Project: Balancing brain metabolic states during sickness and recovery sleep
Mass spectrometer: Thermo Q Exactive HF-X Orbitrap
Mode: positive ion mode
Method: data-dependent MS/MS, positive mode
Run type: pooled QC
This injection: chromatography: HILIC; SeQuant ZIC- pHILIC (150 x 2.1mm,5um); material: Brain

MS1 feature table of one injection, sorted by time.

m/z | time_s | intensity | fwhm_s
201.1484 | 1156 | 4.0e5 | 11
383.2171 | 1156 | 3.3e5 | 12
276.1956 | 1157 | 6.2e6 | 10
327.2526 | 1157 | 4.5e6 | 8
488.3941 | 1157 | 4.2e6 | 8
228.1957 | 1157 | 1.1e6 | 10
234.1851 | 1157 | 8.5e5 | 9
161.0960 | 1157 | 7.7e5 | 13
220.1331 | 1157 | 3.6e5 | 11
88.0756 | 1158 | 7.1e6 | 5
355.2838 | 1158 | 4.6e6 | 9
663.4529 | 1158 | 1.5e6 | 7
219.1742 | 1158 | 6.4e5 | 14
419.3150 | 1158 | 5.1e5 | 10
224.2007 | 1159 | 7.0e5 | 9
310.3100 | 1159 | 3.9e5 | 9
282.2787 | 1159 | 3.7e5 | 9
544.4566 | 1160 | 5.1e6 | 9
247.1803 | 1160 | 1.6e6 | 8
233.1898 | 1160 | 1.3e6 | 9
383.3150 | 1160 | 1.2e6 | 9
228.2320 | 1160 | 5.0e5 | 8
680.4793 | 1160 | 4.1e5 | 8
275.1751 | 1160 | 4.0e5 | 10
172.1695 | 1160 | 3.9e5 | 9
128.1069 | 1160 | 4.0e6 | 7
647.4580 | 1160 | 1.6e6 | 7
572.4878 | 1160 | 1.2e6 | 9
191.0854 | 1160 | 6.1e5 | 8
250.1799 | 1160 | 5.7e5 | 9
249.1959 | 1160 | 4.7e5 | 9
200.2007 | 1160 | 4.0e5 | 8
284.2944 | 1160 | 3.7e5 | 11
222.1851 | 1160 | 3.1e5 | 7
88.0756 | 1161 | 6.7e6 | 4
219.0472 | 1161 | 4.5e5 | 8
236.0738 | 1162 | 3.3e5 | 8
250.9875 | 1163 | 1.2e6 | 8
88.0756 | 1164 | 6.4e6 | 4
122.0963 | 1164 | 6.5e5 | 11
146.9803 | 1165 | 5.4e5 | 16
88.0756 | 1167 | 6.8e6 | 3
128.1069 | 1167 | 4.4e6 | 6
195.1127 | 1168 | 4.1e5 | 12
128.1069 | 1171 | 5.4e6 | 7
88.0756 | 1174 | 7.1e6 | 8
239.1388 | 1176 | 2.6e6 | 13
88.0757 | 1177 | 6.9e6 | 4
128.1069 | 1177 | 5.2e6 | 14
194.0845 | 1177 | 2.1e6 | 10
104.0705 | 1177 | 2.1e6 | 29
202.1800 | 1181 | 4.7e5 | 52
194.0845 | 1184 | 2.0e6 | 6
125.0110 | 1184 | 3.6e5 | 60
88.0757 | 1185 | 6.3e6 | 6
88.0756 | 1189 | 6.7e6 | 10
239.1388 | 1190 | 2.5e6 | 11
194.0845 | 1191 | 1.9e6 | 7
902.8160 | 1191 | 1.1e6 | 39
124.0869 | 1192 | 3.3e6 | 35
128.1069 | 1194 | 4.6e6 | 6
239.1387 | 1196 | 2.5e6 | 5
903.8194 | 1197 | 6.4e5 | 38
88.0756 | 1201 | 6.6e6 | 4
217.1069 | 1202 | 2.2e6 | 14
88.0756 | 1206 | 6.2e6 | 4
239.1388 | 1207 | 2.7e6 | 8
88.0757 | 1208 | 6.9e6 | 4
124.0869 | 1210 | 4.3e6 | 18
239.1388 | 1213 | 2.8e6 | 14
217.1069 | 1213 | 2.7e6 | 11
194.0845 | 1213 | 1.4e6 | 9
128.1069 | 1215 | 5.7e6 | 4
88.0756 | 1220 | 6.2e6 | 8
194.0845 | 1222 | 1.3e6 | 14
124.0869 | 1223 | 5.1e6 | 14
217.1069 | 1225 | 2.4e6 | 14
239.1388 | 1226 | 3.1e6 | 7
88.0756 | 1231 | 6.1e6 | 5
128.1069 | 1232 | 6.9e6 | 5
239.1387 | 1232 | 3.3e6 | 7
85.0760 | 1234 | 5.3e5 | 4
88.0756 | 1235 | 6.1e6 | 4
194.0844 | 1235 | 1.3e6 | 8
124.0869 | 1238 | 6.9e6 | 7
85.0760 | 1238 | 9.8e5 | 4
88.0756 | 1241 | 6.2e6 | 7
88.0756 | 1243 | 6.4e6 | 4
194.0845 | 1243 | 1.2e6 | 5
239.1388 | 1244 | 3.4e6 | 11
85.0760 | 1244 | 3.9e5 | 4
88.0757 | 1246 | 5.7e6 | 4
124.0870 | 1247 | 7.2e6 | 5
88.0756 | 1248 | 6.3e6 | 5
85.0759 | 1256 | 1.8e6 | 4
111.0916 | 1256 | 3.3e5 | 10
239.1388 | 1257 | 4.2e6 | 16
194.0844 | 1257 | 1.5e6 | 8
112.0869 | 1258 | 3.9e5 | 7
98.0712 | 1258 | 3.3e5 | 6
88.0757 | 1262 | 5.7e6 | 5
239.1389 | 1264 | 3.9e6 | 4
125.0709 | 1264 | 3.6e6 | 36
85.0760 | 1266 | 2.4e6 | 4
98.0713 | 1266 | 6.2e5 | 5
112.0869 | 1266 | 6.0e5 | 5
194.0845 | 1268 | 1.4e6 | 10
88.0756 | 1271 | 6.5e6 | 9
85.0760 | 1274 | 6.6e5 | 4
98.0712 | 1274 | 3.2e5 | 6
88.0756 | 1276 | 5.9e6 | 4
88.0756 | 1280 | 6.5e6 | 5
194.0845 | 1281 | 1.4e6 | 15
88.0756 | 1282 | 6.0e6 | 4
104.0705 | 1293 | 2.0e6 | 99
110.0713 | 1293 | 3.8e5 | 8
112.0869 | 1293 | 3.6e5 | 5
98.0712 | 1293 | 3.4e5 | 7
194.0845 | 1293 | 1.5e6 | 13
85.0760 | 1295 | 2.0e6 | 6
239.1388 | 1298 | 4.3e6 | 6
194.0844 | 1306 | 1.8e6 | 10
85.0760 | 1307 | 1.8e6 | 4
112.0868 | 1307 | 3.2e5 | 4
88.0756 | 1308 | 7.2e6 | 19
217.1069 | 1308 | 2.5e6 | 125
239.1387 | 1309 | 5.1e6 | 15
125.0709 | 1309 | 4.0e6 | 85
194.0844 | 1309 | 1.6e6 | 4
194.0844 | 1313 | 1.7e6 | 5
88.0756 | 1319 | 6.5e6 | 4
194.0844 | 1319 | 1.7e6 | 4
194.0845 | 1322 | 1.7e6 | 4
88.0757 | 1324 | 6.1e6 | 4
85.0760 | 1326 | 9.1e5 | 4
130.1590 | 1328 | 1.5e6 | 117
88.0756 | 1333 | 7.1e6 | 10
239.1388 | 1333 | 4.9e6 | 23
194.0845 | 1336 | 2.0e6 | 14
85.0760 | 1336 | 8.1e5 | 4
88.0756 | 1340 | 6.7e6 | 4
88.0756 | 1344 | 7.0e6 | 6
85.0759 | 1346 | 7.1e5 | 4
98.0712 | 1346 | 4.4e5 | 7
194.0845 | 1350 | 2.2e6 | 15
88.0756 | 1351 | 6.8e6 | 4
85.0760 | 1354 | 1.3e6 | 5
112.0869 | 1354 | 5.8e5 | 4
171.1127 | 1360 | 3.8e6 | 92
194.0845 | 1360 | 2.3e6 | 8
85.0760 | 1360 | 8.5e5 | 4
112.0868 | 1360 | 7.1e5 | 4
111.0916 | 1360 | 4.1e5 | 4
239.1388 | 1361 | 5.0e6 | 38
125.0709 | 1361 | 3.8e6 | 30
114.0662 | 1362 | 3.0e6 | 225
88.0756 | 1369 | 6.3e6 | 4
194.0845 | 1371 | 2.3e6 | 12
104.0705 | 1374 | 2.8e6 | 76
194.0845 | 1375 | 2.4e6 | 8
88.0756 | 1381 | 6.4e6 | 11
194.0845 | 1384 | 2.7e6 | 9
217.1070 | 1384 | 2.5e6 | 62
88.0756 | 1385 | 6.1e6 | 6
104.0705 | 1388 | 3.1e6 | 13
85.0759 | 1393 | 1.6e6 | 4
83.0603 | 1393 | 1.6e6 | 49
98.0712 | 1393 | 6.8e5 | 7
112.0869 | 1393 | 3.2e5 | 4
239.1388 | 1394 | 5.1e6 | 24
135.1015 | 1394 | 3.3e6 | 225
125.0709 | 1395 | 4.3e6 | 46
194.0845 | 1395 | 2.7e6 | 10
88.0756 | 1400 | 6.1e6 | 4
85.0760 | 1404 | 2.0e6 | 4
98.0712 | 1404 | 6.9e5 | 8
112.0868 | 1404 | 3.5e5 | 4
88.0756 | 1405 | 7.0e6 | 6
135.1015 | 1405 | 3.3e6 | 7
194.0845 | 1407 | 2.9e6 | 4
239.1389 | 1414 | 5.0e6 | 31
118.0862 | 1414 | 1.7e6 | 82
85.0760 | 1415 | 1.4e6 | 4
88.0757 | 1422 | 7.1e6 | 15
135.1016 | 1422 | 3.3e6 | 21
194.0846 | 1422 | 3.2e6 | 12
118.0862 | 1422 | 2.0e6 | 7
194.0845 | 1427 | 3.1e6 | 4
85.0760 | 1430 | 1.5e6 | 4
132.1019 | 1432 | 1.7e6 | 24
88.0757 | 1433 | 6.3e6 | 4
194.0845 | 1435 | 3.1e6 | 10
85.0760 | 1436 | 8.6e5 | 4
86.0600 | 1436 | 8.3e5 | 10
130.1590 | 1439 | 2.4e6 | 96
239.1388 | 1443 | 5.2e6 | 36
194.0845 | 1449 | 3.7e6 | 10
114.0662 | 1452 | 2.9e6 | 55
125.0709 | 1453 | 4.2e6 | 29
118.0862 | 1453 | 3.4e6 | 36
104.0705 | 1454 | 4.3e6 | 62
85.0760 | 1454 | 1.5e6 | 4
136.0215 | 1457 | 1.2e6 | 37
194.0845 | 1462 | 3.4e6 | 10
132.1019 | 1462 | 1.7e6 | 32
104.0705 | 1464 | 4.3e6 | 5
171.1127 | 1465 | 5.0e6 | 107
125.0709 | 1465 | 4.2e6 | 11
194.0845 | 1465 | 3.9e6 | 5
118.0862 | 1465 | 3.5e6 | 9
130.1590 | 1465 | 2.8e6 | 27
124.0969 | 1466 | 1.3e6 | 5
239.1388 | 1469 | 4.9e6 | 8
194.0844 | 1470 | 3.6e6 | 4
104.0705 | 1472 | 4.3e6 | 7
136.0215 | 1474 | 1.1e6 | 6
86.0600 | 1474 | 9.3e5 | 68
88.0756 | 1478 | 7.1e6 | 4
239.1389 | 1478 | 4.8e6 | 17
104.0705 | 1478 | 4.4e6 | 10
149.0233 | 1479 | 6.4e6 | 251
88.0757 | 1488 | 7.3e6 | 10
104.0706 | 1490 | 4.5e6 | 10
194.0845 | 1490 | 4.1e6 | 13
88.0757 | 1494 | 7.0e6 | 4
130.1590 | 1494 | 3.4e6 | 20
104.1069 | 1498 | 1.4e6 | 68
104.0705 | 1500 | 4.9e6 | 13
194.0845 | 1501 | 4.3e6 | 15
217.1070 | 1501 | 2.6e6 | 69
114.0662 | 1504 | 2.7e6 | 43
85.0760 | 1506 | 1.7e6 | 4
135.1015 | 1507 | 3.5e6 | 87
88.0757 | 1510 | 7.0e6 | 3
104.0706 | 1512 | 4.9e6 | 6
86.0600 | 1512 | 8.5e5 | 5
88.0757 | 1513 | 6.9e6 | 10
83.0603 | 1514 | 1.3e6 | 24
239.1389 | 1515 | 5.2e6 | 36
125.0709 | 1515 | 4.6e6 | 51
118.0862 | 1515 | 4.3e6 | 75
217.1070 | 1515 | 2.5e6 | 12
132.1019 | 1515 | 1.9e6 | 47
114.0662 | 1518 | 2.6e6 | 12
98.0713 | 1518 | 6.7e5 | 4
85.0760 | 1518 | 6.1e5 | 4
112.0869 | 1518 | 5.2e5 | 4
111.0917 | 1518 | 3.8e5 | 4
194.0845 | 1518 | 4.4e6 | 5
136.0216 | 1518 | 1.2e6 | 48
190.1073 | 1519 | 1.9e6 | 147
217.1070 | 1520 | 2.6e6 | 12
130.1590 | 1524 | 4.1e6 | 34
194.0845 | 1527 | 4.0e6 | 4
135.1015 | 1527 | 2.8e6 | 4
98.0713 | 1533 | 7.6e5 | 4
85.0760 | 1533 | 5.3e5 | 4
112.0869 | 1533 | 3.5e5 | 4
194.0846 | 1533 | 4.5e6 | 7
217.1070 | 1533 | 2.6e6 | 19
104.0706 | 1534 | 5.2e6 | 11
239.1389 | 1534 | 5.0e6 | 7
132.1019 | 1534 | 1.7e6 | 33
130.1590 | 1537 | 4.4e6 | 11
135.1015 | 1537 | 3.4e6 | 12
149.0233 | 1539 | 7.2e6 | 61
194.0845 | 1539 | 4.4e6 | 5
85.0760 | 1539 | 1.0e6 | 4
86.0600 | 1539 | 1.0e6 | 27
104.0706 | 1541 | 5.4e6 | 10
212.0914 | 1541 | 4.6e5 | 9
171.1128 | 1544 | 5.7e6 | 87
239.1388 | 1544 | 5.1e6 | 19
194.0845 | 1544 | 4.5e6 | 10
104.1069 | 1545 | 1.2e6 | 38
88.0756 | 1548 | 7.2e6 | 5
104.0705 | 1550 | 5.4e6 | 8
85.0760 | 1554 | 3.0e6 | 4
112.0869 | 1554 | 7.6e5 | 4
140.0818 | 1554 | 3.2e5 | 4
